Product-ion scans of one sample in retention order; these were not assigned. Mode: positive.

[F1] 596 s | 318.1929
203.1790 : 999; 204.1857 : 193; 147.1185 : 179; 95.0850 : 120; 105.0719 : 93
133.0960 : 92; 109.1005 : 56; 93.0687 : 41; 175.1488 : 41; 81.0702 : 40
161.1284 : 39; 121.0987 : 34; 83.0476 : 34; 119.0849 : 31; 148.1200 : 26
135.1178 : 25; 107.0882 : 25; 162.1398 : 23; 205.1891 : 20; 83.0896 : 19
91.0542 : 19; 97.1019 : 19

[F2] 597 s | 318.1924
203.1784 : 999; 147.1188 : 200; 204.1813 : 100; 95.0828 : 93; 109.1013 : 89
105.0710 : 63; 133.1036 : 60; 119.0871 : 59; 161.1304 : 48; 121.1010 : 37
148.1211 : 35; 107.0872 : 33; 93.0688 : 30; 81.0714 : 27; 123.1199 : 24
137.0407 : 19

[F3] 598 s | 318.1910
203.1782 : 999; 147.1164 : 237; 204.1813 : 235; 133.1045 : 169; 119.0842 : 126
161.1291 : 92; 95.0863 : 89; 109.1004 : 67; 148.1202 : 59; 81.0673 : 53
123.1144 : 47; 121.1020 : 40; 105.0710 : 35; 205.1931 : 27; 175.1545 : 25

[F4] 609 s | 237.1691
219.1748 : 999; 204.1518 : 524; 111.0792 : 439; 189.1302 : 257; 97.0632 : 228
163.1113 : 153; 147.1154 : 152; 220.1808 : 144; 109.1011 : 139; 135.0813 : 130
133.1020 : 105; 105.0689 : 95; 121.1020 : 85; 159.1187 : 83; 135.1180 : 72
95.0853 : 65; 205.1591 : 62; 93.0679 : 57; 164.1157 : 55; 67.0544 : 52
145.0989 : 51; 81.0702 : 50

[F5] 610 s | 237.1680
219.1737 : 999; 204.1491 : 859; 111.0794 : 575; 189.1274 : 332; 97.0648 : 195
220.1752 : 180; 163.1109 : 159; 135.0794 : 141; 109.1007 : 137; 205.1560 : 132
147.1146 : 120; 105.0686 : 75; 121.0993 : 71; 159.1189 : 71; 119.0880 : 68
145.1002 : 67; 93.0676 : 64; 190.1285 : 62; 123.0785 : 60; 177.1249 : 59
135.1117 : 53; 133.0988 : 46

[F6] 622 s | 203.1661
105.0708 : 999; 119.0846 : 746; 147.1156 : 448; 91.0540 : 315; 95.0857 : 306
67.0534 : 302; 133.0996 : 260; 79.0522 : 249; 109.1019 : 237; 81.0691 : 195
93.0703 : 157; 120.0875 : 153; 145.0977 : 149; 159.1149 : 137; 131.0854 : 134
107.0872 : 130; 123.1189 : 117; 161.1312 : 114; 121.1012 : 113; 160.1212 : 105
148.1145 : 76; 106.0707 : 65

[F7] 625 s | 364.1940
83.0492 : 999; 220.1291 : 279; 218.1588 : 127; 266.1624 : 113; 264.1691 : 91
248.1366 : 89; 202.1382 : 74; 266.1284 : 63; 84.0556 : 61; 130.0958 : 52
239.1331 : 51; 119.0885 : 47

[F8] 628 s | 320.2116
205.1957 : 999; 149.1315 : 305; 83.0494 : 131; 206.1978 : 130; 95.0853 : 124
81.0712 : 118; 135.1161 : 99; 203.1761 : 96; 109.1020 : 82; 121.0987 : 79
67.0528 : 67; 107.0852 : 61; 123.1192 : 57; 69.0646 : 49; 137.1067 : 48
80.0561 : 45

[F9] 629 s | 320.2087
205.1951 : 999; 149.1321 : 465; 135.1167 : 248; 206.1960 : 185; 83.0481 : 154
109.0994 : 141; 121.1009 : 119; 107.0823 : 103; 203.1868 : 94; 95.0972 : 77
163.1432 : 68; 69.0646 : 61; 207.1928 : 46; 109.1435 : 42; 81.0730 : 40
93.0682 : 39; 150.1391 : 37

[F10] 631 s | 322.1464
83.0493 : 999; 205.1952 : 466; 206.1964 : 234; 149.1321 : 159; 95.0865 : 93
84.0518 : 92; 135.1136 : 77; 109.1000 : 76; 81.0703 : 52; 123.1150 : 51
84.0755 : 46; 102.9846 : 40; 150.1351 : 40; 207.2093 : 33; 121.1036 : 33
182.0951 : 32; 107.0870 : 31; 141.0514 : 29; 139.1109 : 28; 163.1531 : 28
165.0495 : 26

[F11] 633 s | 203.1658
119.0847 : 999; 105.0697 : 808; 147.1173 : 618; 95.0858 : 591; 93.0710 : 491
81.0688 : 476; 91.0533 : 431; 107.0868 : 422; 79.0527 : 414; 109.1006 : 377
67.0545 : 371; 69.0691 : 196; 121.1033 : 193; 123.1174 : 170; 133.1011 : 143
135.1183 : 142; 145.1005 : 136; 106.0764 : 133; 117.0687 : 120; 149.1328 : 115
83.0835 : 113; 96.0913 : 83

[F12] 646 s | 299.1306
83.0500 : 999; 113.0616 : 256; 183.0627 : 251; 141.0533 : 248; 85.0644 : 235
137.0563 : 166; 123.0428 : 148; 97.0647 : 143; 201.0732 : 140; 165.0527 : 119
84.0508 : 94; 95.0841 : 79; 71.0482 : 70; 71.0109 : 62; 125.0234 : 52
163.1221 : 51; 127.0428 : 50; 107.0891 : 46; 155.0705 : 46; 134.1010 : 40

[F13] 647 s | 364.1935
83.0486 : 999; 220.1322 : 769; 266.1364 : 553; 218.1510 : 468; 244.1276 : 146
221.1340 : 125; 219.1568 : 110; 267.1451 : 110; 216.1355 : 101; 202.1250 : 92
163.1101 : 86; 248.1242 : 81; 264.1604 : 62; 300.1968 : 61; 138.0899 : 48
224.1175 : 45; 81.0658 : 43; 217.1273 : 40; 290.1320 : 40; 262.1352 : 38
216.1871 : 37; 282.1805 : 32

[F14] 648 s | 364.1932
220.1317 : 999; 83.0480 : 922; 266.1405 : 626; 218.1522 : 556; 244.1329 : 150
267.1347 : 122; 219.1499 : 113; 221.1348 : 107; 248.1301 : 81; 163.1147 : 76
300.1842 : 49; 81.0709 : 49; 150.0971 : 47; 262.1410 : 46; 264.1578 : 44
246.1453 : 40; 202.1223 : 38; 216.1347 : 37; 84.0519 : 37; 119.1217 : 34
268.1398 : 34; 230.1181 : 34

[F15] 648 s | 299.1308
83.0489 : 999; 113.0598 : 171; 141.0543 : 168; 85.0629 : 162; 183.0659 : 110
137.0613 : 85; 165.0531 : 84; 123.0446 : 79; 97.0647 : 75; 84.0529 : 70
201.0773 : 66; 115.0750 : 61; 71.0493 : 56; 109.0655 : 41; 109.0968 : 41
127.0390 : 40; 125.0279 : 35; 86.0650 : 32; 115.0430 : 31; 147.1231 : 30
114.0642 : 29; 155.0648 : 29

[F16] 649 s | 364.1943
220.1324 : 999; 83.0495 : 897; 266.1390 : 556; 218.1528 : 421; 244.1335 : 208
221.1369 : 173; 264.1566 : 120; 267.1504 : 106; 219.1595 : 86; 245.1264 : 82
84.0514 : 58; 300.2121 : 54; 290.1343 : 50; 224.1221 : 49; 150.0952 : 45
249.1386 : 45; 163.1207 : 41; 202.1297 : 40; 230.1165 : 40; 81.0714 : 39
72.0792 : 35; 149.0960 : 33

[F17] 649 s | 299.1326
83.0484 : 999; 141.0547 : 212; 85.0648 : 123; 183.0647 : 120; 113.0615 : 84
165.0541 : 81; 97.0631 : 80; 123.0445 : 65; 84.0527 : 57; 109.0656 : 47
127.0386 : 39; 142.0587 : 39; 201.0792 : 36; 155.0740 : 32; 114.0626 : 30
71.0658 : 30; 166.0519 : 29; 115.0756 : 28; 113.0271 : 27; 71.0490 : 27
67.0510 : 23; 105.0772 : 22

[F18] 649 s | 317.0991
83.0488 : 999; 219.0421 : 348; 221.0389 : 115; 84.0504 : 93; 79.0521 : 56
123.0445 : 51; 220.0437 : 48; 95.0528 : 35; 147.1171 : 25; 67.0529 : 24
93.0685 : 24; 125.0572 : 22; 173.0380 : 22; 145.0451 : 19

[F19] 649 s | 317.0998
83.0489 : 999; 219.0423 : 233; 221.0402 : 117; 123.0430 : 47; 125.0579 : 46
95.0504 : 41; 220.0483 : 29; 97.0669 : 28; 84.0576 : 25; 79.0563 : 24
201.0833 : 22; 173.0370 : 21; 81.0679 : 20; 165.0516 : 19; 67.0594 : 18
145.0449 : 18; 93.0712 : 17; 203.1781 : 17

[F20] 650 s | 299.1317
83.0490 : 999; 141.0544 : 191; 183.0640 : 166; 85.0648 : 157; 113.0585 : 148
165.0533 : 114; 97.0650 : 92; 201.0713 : 68; 166.0638 : 67; 123.0453 : 63
109.0661 : 60; 135.0872 : 54; 155.0758 : 48; 107.0854 : 45; 81.0708 : 42
84.0541 : 41; 93.0740 : 39; 142.0593 : 37; 289.0795 : 35; 125.0214 : 33
124.0727 : 33; 131.0355 : 32

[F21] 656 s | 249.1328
85.0645 : 999; 95.0126 : 696; 165.0889 : 278; 147.0805 : 77; 86.0698 : 75
83.0497 : 73; 57.0705 : 64; 96.0159 : 57; 119.0847 : 51; 81.0686 : 40
95.0499 : 39; 99.0771 : 39; 123.0773 : 32; 205.9699 : 29

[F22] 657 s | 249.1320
85.0645 : 999; 95.0123 : 730; 165.0920 : 202; 147.0835 : 71; 83.0499 : 67
96.0146 : 63; 57.0695 : 53; 119.0879 : 45; 166.0962 : 41; 123.0781 : 40
91.0549 : 25; 95.0859 : 24; 204.1283 : 22; 97.0727 : 21; 149.1298 : 19

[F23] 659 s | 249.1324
85.0642 : 999; 95.0120 : 776; 165.0927 : 233; 147.0798 : 151; 83.0465 : 136
86.0671 : 99; 57.0702 : 72; 123.0824 : 41; 166.0959 : 40; 121.0665 : 36
96.0146 : 35; 105.0693 : 31; 145.1005 : 30; 149.0627 : 30; 193.1111 : 29

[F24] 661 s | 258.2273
123.1166 : 999; 149.1317 : 924; 135.1156 : 646; 205.1910 : 583; 109.1018 : 416
95.0872 : 313; 124.1204 : 243; 81.0698 : 206; 107.0870 : 194; 93.0697 : 186
150.1368 : 168; 97.1016 : 145; 110.1049 : 125; 121.1019 : 124; 67.0529 : 110
206.2078 : 108; 136.1246 : 83; 83.0993 : 51; 147.1461 : 51; 135.1654 : 50
69.0661 : 49

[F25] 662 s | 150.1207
93.0693 : 999; 91.0551 : 754; 79.0543 : 622; 81.0695 : 472; 77.0387 : 400
107.0860 : 341; 105.0697 : 241; 95.0821 : 169; 69.0688 : 95; 82.0707 : 79
121.1020 : 63; 94.0726 : 62; 92.0578 : 59; 65.0415 : 54; 67.0589 : 49
78.0456 : 49; 95.0508 : 49; 108.0883 : 49

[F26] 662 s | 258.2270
123.1166 : 999; 149.1305 : 999; 135.1176 : 699; 205.1955 : 683; 95.0845 : 394
109.1007 : 313; 150.1385 : 135; 81.0716 : 132; 136.1230 : 127; 93.0673 : 109
107.0854 : 96; 97.1024 : 91; 69.0689 : 89; 121.0975 : 89; 206.1922 : 89
124.1208 : 68; 96.0871 : 57; 217.9102 : 47

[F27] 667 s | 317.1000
83.0484 : 999; 219.0417 : 345; 173.0362 : 119; 221.0359 : 103; 113.0154 : 93
95.0469 : 92; 67.0530 : 89; 79.0528 : 75; 93.0670 : 69; 123.0460 : 63
84.0547 : 55; 133.1030 : 54; 201.0343 : 53; 124.0580 : 51; 175.1414 : 45
91.0507 : 39; 99.0518 : 39; 205.1968 : 38; 109.1081 : 33; 149.1297 : 32
235.1982 : 32; 202.2114 : 31

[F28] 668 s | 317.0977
83.0494 : 999; 219.0397 : 363; 221.0380 : 141; 173.0357 : 132; 95.0494 : 130
79.0535 : 59; 147.1176 : 55; 201.0334 : 53; 67.0540 : 44; 205.1945 : 41
220.0457 : 41; 84.0525 : 38; 175.0289 : 36; 183.0399 : 32; 93.0735 : 30
220.0770 : 30; 113.0147 : 29; 135.0822 : 28; 123.0444 : 26; 163.1377 : 26
101.0611 : 25; 127.0215 : 25

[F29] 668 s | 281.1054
95.0126 : 999; 83.0485 : 252; 89.0427 : 182; 147.0800 : 162; 173.0599 : 160
75.0232 : 147; 165.0925 : 110; 145.0637 : 89; 81.0719 : 70; 121.0716 : 68
81.0310 : 57; 119.0846 : 53; 117.0734 : 51; 245.1124 : 50

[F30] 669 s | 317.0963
83.0489 : 999; 219.0419 : 341; 173.0346 : 128; 221.0373 : 102; 95.0497 : 100
113.0125 : 76; 123.0438 : 75; 201.0293 : 59; 79.0551 : 56; 220.0436 : 45
84.0527 : 44; 205.1951 : 39; 141.0064 : 37; 101.0579 : 30; 81.0346 : 29
67.0542 : 28; 203.0245 : 27; 183.0230 : 26; 175.0325 : 26; 219.1828 : 22
137.0604 : 21; 113.0540 : 18

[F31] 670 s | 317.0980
83.0493 : 999; 219.0427 : 358; 95.0490 : 103; 221.0413 : 97; 173.0360 : 94
123.0436 : 75; 201.0291 : 66; 113.0142 : 56; 141.0087 : 49; 84.0532 : 43
220.0470 : 34; 79.0547 : 33; 67.0533 : 27; 81.0328 : 22; 114.9993 : 21
205.1918 : 19; 165.0611 : 19; 93.0709 : 17; 125.0950 : 16; 137.0611 : 16
203.0359 : 16; 220.0860 : 16

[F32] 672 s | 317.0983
83.0491 : 999; 219.0421 : 299; 95.0484 : 106; 221.0380 : 99; 173.0357 : 95
201.0331 : 69; 123.0447 : 58; 84.0534 : 48; 113.0171 : 42; 79.0563 : 42
67.0544 : 29; 81.0332 : 27; 175.0354 : 24; 101.0599 : 24; 141.0132 : 22
137.0607 : 22; 220.0470 : 18; 203.0279 : 14; 167.0807 : 13; 115.0290 : 13
183.0158 : 12; 121.1012 : 12

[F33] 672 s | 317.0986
83.0492 : 999; 219.0427 : 274; 95.0485 : 117; 173.0380 : 92; 221.0368 : 91
79.0526 : 58; 201.0360 : 54; 67.0525 : 53; 113.0143 : 48; 123.0431 : 45
84.0518 : 35; 175.0343 : 31; 101.0603 : 26; 137.0575 : 23; 220.0442 : 20
81.0327 : 20; 202.0271 : 20; 167.0703 : 19; 203.0352 : 18; 141.0181 : 17
115.0007 : 16; 93.0698 : 15

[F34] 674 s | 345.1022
151.0747 : 999; 83.0489 : 546; 135.1160 : 166; 133.0664 : 99; 152.0786 : 74
173.0956 : 72; 147.0839 : 57; 150.0785 : 52; 162.0938 : 50; 125.0536 : 46
165.0226 : 44; 231.1353 : 44; 149.0934 : 43; 87.0233 : 37; 106.0697 : 37
148.0744 : 37; 99.0797 : 35; 175.0827 : 35; 115.0259 : 34; 179.0629 : 34
228.1353 : 34; 88.0318 : 33

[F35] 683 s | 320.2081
205.1949 : 999; 149.1319 : 627; 206.1994 : 209; 135.1160 : 180; 109.1003 : 180
121.1008 : 169; 83.0516 : 102; 95.0831 : 91; 81.0680 : 76; 205.2571 : 75
203.1918 : 69; 105.0674 : 67; 144.0686 : 61; 83.0843 : 55; 213.1182 : 50

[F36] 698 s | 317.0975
83.0495 : 999; 219.0435 : 728; 123.0415 : 197; 221.0417 : 176; 125.0600 : 103
220.0444 : 88; 69.0693 : 81; 79.0539 : 78; 165.0536 : 68; 201.0337 : 65
201.0662 : 59; 67.0569 : 56; 81.0727 : 54; 219.1720 : 54; 145.0978 : 50
105.0649 : 49; 121.0600 : 48; 183.0633 : 48

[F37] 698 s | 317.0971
83.0493 : 999; 219.0405 : 706; 221.0391 : 137; 220.0426 : 122; 123.0423 : 73
79.0529 : 72; 125.0569 : 65; 141.0145 : 65; 95.0504 : 50; 97.0657 : 49
177.0267 : 47; 219.1453 : 45; 84.0538 : 42; 157.0264 : 37; 113.0108 : 35
145.1093 : 33; 203.1736 : 32; 165.1158 : 31; 160.0761 : 30; 165.0699 : 30
183.0629 : 29

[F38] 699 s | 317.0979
83.0487 : 999; 219.0411 : 950; 221.0398 : 229; 123.0423 : 132; 220.0399 : 96
177.0360 : 69; 84.0562 : 67; 81.0702 : 54; 141.0133 : 44; 95.0511 : 39
176.0996 : 31

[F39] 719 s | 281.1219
83.0488 : 999; 183.0666 : 324; 135.0795 : 133; 81.0695 : 130; 79.0545 : 99
93.0693 : 94; 121.0986 : 87; 101.0603 : 78; 85.0641 : 78; 165.0537 : 67
107.0822 : 55; 121.0658 : 55; 167.0911 : 51; 148.0894 : 50; 157.1020 : 50
279.2990 : 48; 151.0669 : 43; 137.0629 : 42

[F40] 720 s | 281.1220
83.0490 : 999; 183.0662 : 336; 101.0572 : 136; 81.0689 : 123; 135.0811 : 75
121.0617 : 73; 84.0555 : 56; 93.0700 : 54; 125.0542 : 52; 79.0555 : 47
99.0434 : 46; 107.0538 : 44; 184.0619 : 44; 127.0542 : 41; 77.0337 : 40
121.0965 : 40; 105.0713 : 40; 117.0700 : 36; 176.1402 : 34; 119.0854 : 31
181.0866 : 31; 123.0399 : 30

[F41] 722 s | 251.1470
83.0491 : 999; 107.0876 : 514; 81.0708 : 398; 93.0683 : 264; 149.1006 : 232
79.0535 : 222; 131.0852 : 184; 121.1018 : 167; 91.0550 : 160; 111.0824 : 154
95.0841 : 132; 67.0542 : 124; 135.0825 : 107; 84.0514 : 104; 107.0513 : 91
105.0701 : 89; 109.0971 : 82; 82.0689 : 80; 108.0904 : 74; 159.1142 : 69
147.1155 : 65; 191.1528 : 62

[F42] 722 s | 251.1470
83.0504 : 999; 107.0864 : 967; 93.0705 : 540; 81.0693 : 372; 149.0955 : 354
79.0549 : 300; 131.0860 : 291; 121.1004 : 259; 95.0846 : 227; 91.0569 : 226
135.0838 : 197; 105.0703 : 175; 67.0547 : 160; 69.0699 : 157; 109.0994 : 131
119.0814 : 125; 111.0763 : 112; 84.0529 : 102; 163.1079 : 82; 85.0612 : 81
108.0922 : 71; 107.0501 : 69

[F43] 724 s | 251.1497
83.0493 : 999; 107.0852 : 454; 93.0699 : 379; 95.0861 : 242; 81.0697 : 208
91.0522 : 206; 79.0549 : 197; 149.0946 : 172; 135.0804 : 163; 105.0711 : 152
85.0622 : 142; 121.1028 : 135; 131.0878 : 131; 84.0533 : 125; 95.0505 : 87
117.0693 : 81; 97.0641 : 75; 111.0817 : 69; 67.0532 : 66; 107.0467 : 63
111.0462 : 60; 119.0854 : 60

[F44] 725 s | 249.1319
83.0497 : 999; 79.0524 : 288; 93.0695 : 276; 107.0871 : 270; 81.0685 : 175
119.0858 : 163; 67.0555 : 155; 121.1034 : 150; 95.0864 : 148; 131.0845 : 142
135.0797 : 138; 111.0421 : 118; 105.0728 : 108; 84.0518 : 107; 149.1005 : 89
91.0553 : 81; 109.0996 : 80; 109.0625 : 71; 147.0790 : 67; 149.1329 : 63
107.0489 : 61; 69.0673 : 59

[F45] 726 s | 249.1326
83.0491 : 999; 93.0699 : 141; 149.0974 : 140; 121.0998 : 139; 105.0684 : 126
111.0430 : 120; 79.0552 : 109; 147.0795 : 108; 81.0697 : 101; 91.0554 : 97
84.0521 : 92; 119.0827 : 85; 157.0996 : 68; 107.0816 : 59; 95.0485 : 56
131.0840 : 55; 121.0663 : 54; 109.0984 : 52; 195.0979 : 51; 95.0853 : 50
175.0949 : 48; 123.0803 : 47

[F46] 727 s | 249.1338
83.0493 : 999; 111.0437 : 165; 91.0552 : 160; 93.0709 : 127; 119.0888 : 121
149.0979 : 106; 67.0556 : 97; 131.0848 : 89; 105.0686 : 89; 133.0998 : 81
84.0509 : 75; 81.0681 : 74; 107.0861 : 71; 121.1046 : 59; 151.0760 : 59
165.0950 : 51; 121.0661 : 50; 123.0697 : 47; 135.0822 : 47; 109.1049 : 44
117.0744 : 43; 95.0490 : 42

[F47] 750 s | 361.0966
105.0338 : 999; 183.0652 : 723; 123.0434 : 664; 83.0483 : 557; 165.0563 : 418
166.0601 : 270; 137.0572 : 264; 161.0599 : 240; 121.0154 : 220; 163.0233 : 213
163.0728 : 201; 95.0493 : 163; 115.0206 : 152; 197.0241 : 148; 245.0347 : 135
184.0660 : 124; 106.0391 : 121; 107.0852 : 120; 124.0631 : 105; 245.1241 : 101
133.0661 : 92; 155.0185 : 89

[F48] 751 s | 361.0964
105.0333 : 999; 165.0533 : 828; 183.0647 : 809; 123.0442 : 587; 83.0490 : 452
245.0303 : 237; 121.0144 : 194; 137.0616 : 169; 166.0569 : 159; 197.0279 : 133
161.0634 : 120; 95.0506 : 111; 106.0360 : 109; 163.0744 : 91; 115.0219 : 90
163.0240 : 87; 169.0322 : 62; 184.0919 : 61; 109.0638 : 59; 263.1285 : 59
133.0668 : 58; 217.0320 : 58

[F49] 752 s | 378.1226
183.0662 : 999; 165.0544 : 959; 105.0335 : 608; 245.0288 : 591; 83.0500 : 501
123.0457 : 284; 137.0619 : 257; 184.0681 : 170; 197.0238 : 164; 163.0748 : 161
181.0504 : 156; 95.0509 : 144; 166.0608 : 124; 175.1069 : 123; 246.0315 : 122
221.1189 : 99; 121.0120 : 92; 199.0621 : 84; 263.1411 : 84; 223.0958 : 83
161.0694 : 76; 124.0484 : 71

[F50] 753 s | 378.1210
183.0647 : 999; 165.0558 : 389; 105.0342 : 350; 245.0288 : 309; 83.0488 : 240
123.0439 : 224; 199.0632 : 133; 221.1154 : 130; 197.0296 : 129; 184.0656 : 100
166.0565 : 88; 137.0582 : 83; 115.0213 : 71; 95.0499 : 67; 181.0509 : 66
263.1226 : 64; 247.0222 : 63; 121.0103 : 55; 281.1346 : 49; 223.1021 : 48
163.0293 : 47; 207.0660 : 42

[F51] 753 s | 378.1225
183.0648 : 999; 165.0545 : 238; 105.0330 : 204; 245.0281 : 177; 123.0442 : 176
83.0503 : 159; 184.0706 : 72; 166.0619 : 68; 137.0582 : 67; 181.0497 : 66
199.0574 : 60; 197.0244 : 55; 95.0488 : 54; 221.1208 : 45; 163.0779 : 41
121.0302 : 37; 115.0196 : 33; 207.0756 : 33; 106.0366 : 31; 281.1407 : 30
161.0650 : 30; 223.1060 : 28

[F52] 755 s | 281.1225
83.0487 : 999; 183.0656 : 284; 123.0451 : 270; 95.0491 : 123; 165.0506 : 123
137.0567 : 86; 105.0331 : 78; 125.0315 : 42; 84.0573 : 38; 109.0605 : 37
184.0789 : 35; 67.0532 : 34; 133.0996 : 33

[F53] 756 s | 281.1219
83.0485 : 999; 183.0679 : 316; 123.0453 : 308; 165.0550 : 141; 95.0484 : 119
184.0696 : 75; 105.0318 : 53; 125.0246 : 51; 84.0508 : 50; 137.0639 : 35
121.0687 : 32; 126.9833 : 30; 141.0668 : 29; 67.0521 : 28; 124.0510 : 28
65.0391 : 27

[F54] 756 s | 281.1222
83.0486 : 999; 123.0440 : 373; 183.0655 : 235; 165.0523 : 93; 95.0494 : 90
137.0582 : 64; 125.0280 : 45; 84.0527 : 43; 67.0514 : 38; 184.0699 : 36
105.0387 : 36; 93.0707 : 33; 166.0571 : 32; 133.0672 : 28; 85.0498 : 28
141.0539 : 24; 245.1261 : 24; 143.0726 : 23; 171.1185 : 22; 168.0684 : 21

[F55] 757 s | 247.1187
83.0484 : 999; 95.0123 : 336; 84.0518 : 112; 96.0118 : 55; 123.0473 : 49
145.0626 : 47; 151.0638 : 38; 156.0218 : 38

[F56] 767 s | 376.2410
292.1974 : 999; 183.0668 : 839; 293.1774 : 701; 302.1894 : 423; 358.2541 : 407
83.0551 : 319; 293.2508 : 273

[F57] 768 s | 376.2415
292.2000 : 999; 302.1862 : 863; 209.1263 : 632; 293.1933 : 574; 358.2665 : 238
183.0715 : 153; 303.1841 : 134; 275.1750 : 132; 125.0796 : 130; 255.8885 : 120
276.1761 : 120; 83.0465 : 113; 191.1244 : 113

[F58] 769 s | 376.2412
302.1845 : 999; 293.1850 : 538; 292.1995 : 415; 209.1295 : 331; 358.2491 : 140
303.1898 : 111; 294.1936 : 101; 275.1768 : 99; 218.1293 : 76; 359.2522 : 72
183.0622 : 55; 208.1456 : 55; 126.0558 : 41; 125.0794 : 37; 219.1129 : 31
199.0510 : 30

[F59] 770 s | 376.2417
302.1855 : 999; 292.2012 : 787; 293.1887 : 631; 209.1270 : 628; 358.2475 : 208
294.1875 : 199; 275.1739 : 128; 303.1922 : 107; 218.1264 : 93; 210.1302 : 80
276.1817 : 61; 274.1873 : 53; 219.1206 : 49; 183.0656 : 48; 304.1933 : 48

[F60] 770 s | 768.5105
376.2604 : 999; 393.2827 : 651; 377.2614 : 255; 394.2906 : 142; 377.4136 : 31
378.2535 : 29; 377.3798 : 28; 395.3652 : 24

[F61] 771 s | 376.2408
302.1848 : 999; 292.2017 : 804; 293.1903 : 717; 209.1294 : 443; 303.1858 : 222
294.1906 : 169; 275.1740 : 148; 218.1270 : 145; 358.2473 : 114; 210.1374 : 82
359.2515 : 67; 126.0539 : 65; 208.1398 : 63; 219.1156 : 50

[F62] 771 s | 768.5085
376.2585 : 999; 393.2881 : 815; 377.2584 : 225; 394.2880 : 184; 378.2802 : 54
395.2880 : 35; 376.4220 : 31; 607.4639 : 26; 395.3323 : 25

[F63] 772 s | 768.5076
376.2585 : 999; 393.2866 : 705; 377.2627 : 189; 394.2917 : 134; 395.3135 : 44
378.2647 : 26; 500.9452 : 18; 377.4384 : 17

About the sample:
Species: Eremophila macgillivrayi
Instrument: micrOTOF-Q II
Study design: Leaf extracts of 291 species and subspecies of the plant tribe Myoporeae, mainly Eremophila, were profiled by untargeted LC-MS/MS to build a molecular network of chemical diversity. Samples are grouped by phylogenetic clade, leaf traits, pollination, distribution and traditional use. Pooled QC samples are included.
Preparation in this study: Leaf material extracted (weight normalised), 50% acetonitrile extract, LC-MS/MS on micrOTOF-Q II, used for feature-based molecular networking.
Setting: eremean
Material: leaf extract
Phylogenetic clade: h
Project: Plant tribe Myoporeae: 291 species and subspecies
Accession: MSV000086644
